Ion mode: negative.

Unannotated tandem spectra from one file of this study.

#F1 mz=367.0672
59.011 100
78.959 25
88.983 12
96.964 19
103.000 25
184.001 19
193.027 6
252.935 19

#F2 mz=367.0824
59.011 19
89.022 15
147.027 16
176.038 5
190.036 100

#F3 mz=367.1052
59.012 96
71.009 12
89.021 12
103.000 50
104.029 6
117.017 12
179.051 6
187.030 6
193.031 25
205.045 12
367.106 100

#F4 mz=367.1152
44.994 10
59.010 100
61.982 5
110.034 10
122.972 5
147.040 10
147.051 10
152.040 5
153.039 26
154.043 5
165.053 16
165.064 5
168.061 5
191.049 10
193.030 5
194.049 16
195.045 10
197.954 5
200.949 10
201.045 5
307.250 5
330.994 5

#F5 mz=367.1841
59.010 100
61.986 12
88.038 12
146.028 8
192.047 19
201.086 15

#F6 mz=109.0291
41.001 51
53.041 51
63.021 51
64.997 51
80.023 100
81.029 51
91.015 100

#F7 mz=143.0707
45.990 100
59.009 100

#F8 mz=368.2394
45.989 50
59.011 100
61.983 100
129.014 25
155.994 50
180.076 25
255.226 25
269.250 50
284.268 50
311.287 25

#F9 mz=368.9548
59.011 100
78.957 29
96.953 7
96.963 22
102.996 7
132.027 7
153.987 15
156.932 7
158.919 22
168.986 15
182.924 7
194.903 15
195.939 7
200.937 7
200.959 7
216.894 7
252.964 15
254.950 22
260.907 7
275.901 15
332.933 15

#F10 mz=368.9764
59.012 100
61.984 6
141.016 19
164.983 12
186.959 6
204.971 49
204.985 12
246.973 6

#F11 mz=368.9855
59.013 100
78.956 9
88.983 9
103.000 63
114.999 9
132.029 26
133.017 9
152.984 9
159.886 9
175.032 26
184.990 9
193.035 26
194.903 17
195.017 9
218.025 9
258.012 9
280.988 9
309.040 9
314.831 9

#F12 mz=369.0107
59.012 29
78.955 33
96.967 100
183.996 35
194.900 6

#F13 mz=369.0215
59.011 21
60.013 7
78.957 100
96.967 14
135.027 28
194.904 7
267.074 7

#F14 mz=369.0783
59.012 18
88.035 4
102.999 26
132.027 100
175.036 8
193.032 19

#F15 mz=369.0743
59.010 100
61.984 13
103.046 5
103.057 5
111.017 17
125.036 8
147.042 13
165.049 19
185.061 8
298.131 5
309.048 5

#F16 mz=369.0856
59.010 100
61.984 13
103.046 5
103.057 5
111.017 17
125.036 8
147.042 13
165.049 19
185.061 8
298.131 5
309.048 5

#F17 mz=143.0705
41.996 66
44.994 66
45.991 34
57.031 34
59.009 100
61.986 66

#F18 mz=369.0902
59.010 23
89.020 7
103.000 100
193.036 36

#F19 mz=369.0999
59.011 23
89.021 8
103.001 100
132.037 4
193.031 41

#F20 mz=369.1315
41.996 100
59.011 32
61.983 6
110.031 22
112.015 6
121.022 6
124.046 17
131.033 6
136.047 6
139.057 11
146.060 11
153.038 41
157.047 6
167.053 86
179.019 17
205.154 17
214.093 6
225.084 6
228.176 6
229.186 6
240.114 6
268.088 11
268.104 11
270.088 6
283.098 6
283.119 22
311.158 6
326.116 6

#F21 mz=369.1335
46.995 17
59.011 100
60.012 4
60.976 4
61.985 4
62.986 8
70.979 4
85.016 12
85.018 4
86.020 25
100.036 4
104.014 8
119.029 8
132.980 12
147.972 4
148.003 49
148.027 4
148.040 32
181.028 4
186.128 4
209.089 4
273.133 4

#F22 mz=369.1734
59.010 64
61.983 5
96.955 23
126.903 59
309.050 4
311.168 12
323.163 4
369.174 100

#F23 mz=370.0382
78.957 100
96.964 100
128.031 100
143.047 100
166.095 51
210.086 51
213.949 51

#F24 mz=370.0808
59.010 21
60.971 11
77.002 100
148.987 42

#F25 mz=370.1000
59.012 34
88.042 66
201.082 100

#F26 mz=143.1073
59.014 100
61.983 51

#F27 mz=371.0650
59.012 100
61.989 5
86.934 5
89.037 7
149.008 12
182.044 5
223.025 31
338.997 5
352.855 17

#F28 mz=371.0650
59.011 24
74.989 6
89.040 14
129.054 4
149.008 30
223.028 100
339.002 5
352.863 6

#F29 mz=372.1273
41.996 15
45.992 8
59.011 100
60.014 8
61.984 69
77.035 8
89.023 19
97.000 8
110.029 8
121.028 11
134.043 8
140.008 8
148.045 11
153.036 8
161.042 8
162.856 8
165.038 8
165.051 15
166.053 8
184.000 8
223.118 33
224.022 8
266.123 81
309.127 11
353.844 11
353.860 11
354.856 8

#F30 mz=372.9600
59.011 100
78.956 8
91.017 16
96.970 6
149.995 6
158.923 31
176.931 16
177.986 4

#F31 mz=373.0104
59.011 100
74.984 5
91.018 31
127.000 22
141.018 19
209.004 5
291.054 7

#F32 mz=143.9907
59.011 100
60.015 9
61.985 27

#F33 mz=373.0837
59.013 22
72.005 10
89.032 65
91.018 8
110.986 6
115.011 10
132.037 100
175.047 14

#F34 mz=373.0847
59.011 100
59.964 6
74.986 6
91.020 14
208.039 8
208.979 8
225.002 29
225.027 6
266.963 6
282.991 6
311.173 8
340.984 13
357.016 55

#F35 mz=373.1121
59.011 100
91.020 10
125.034 14
147.042 7
165.055 16
311.161 5

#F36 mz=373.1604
59.011 100
61.986 9
91.018 15
125.033 11
165.051 5

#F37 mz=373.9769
59.010 23
60.016 15
74.984 8
78.956 45
91.017 15
96.957 49
96.966 100
137.985 8
153.993 15
156.932 8
158.010 15
159.011 15
160.039 30
168.986 15
196.958 8
204.032 30
204.040 15
239.955 23

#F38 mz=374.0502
59.010 10
60.015 4
91.020 6
116.055 4
160.039 100
204.028 45

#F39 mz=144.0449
79.955 34
115.035 100
116.044 34
117.030 66
126.034 66

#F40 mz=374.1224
59.011 11
73.025 19
74.985 5
91.020 11
117.015 100
